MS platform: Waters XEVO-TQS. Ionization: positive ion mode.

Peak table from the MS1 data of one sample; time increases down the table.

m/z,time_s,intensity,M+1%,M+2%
788.089,550,3.6e7,-,-
69.320,550,3.6e7,-,-
521.702,550,3.5e7,-,-
499.550,550,3.5e7,-,-
832.518,550,3.5e7,-,-
612.484,550,3.4e7,-,-
584.379,550,3.3e7,-,-
584.187,550,3.3e7,-,-
717.477,550,3.2e7,-,-
584.443,550,3.2e7,-,-
788.729,550,3.1e7,-,-
832.646,550,3.1e7,-,-
612.036,550,3.0e7,-,-
583.995,550,3.0e7,-,-
68.616,550,3.0e7,-,-
744.749,550,2.9e7,-,-
673.175,550,2.9e7,-,-
849.034,552,5.1e7,-,-
832.262,552,3.5e7,-,-
743.980,552,3.5e7,-,-
832.198,552,3.4e7,-,-
659.155,552,2.8e7,-,-
363.432,554,4.7e7,-,-
363.496,554,4.4e7,-,-
499.230,554,3.4e7,-,-
171.976,558,2.3e7,-,-
182.478,562,8.2e7,-,-
145.465,562,8.2e7,-,-
146.425,562,7.4e7,-,-
183.375,562,7.2e7,-,-
144.376,562,5.9e7,-,-
142.070,562,5.8e7,-,-
141.942,562,5.7e7,-,-
139.061,562,5.7e7,-,-
139.125,562,5.6e7,-,-
138.933,562,5.5e7,-,-
141.878,562,5.5e7,-,-
139.189,562,5.4e7,-,-
142.006,562,5.4e7,-,-
138.997,562,5.4e7,-,-
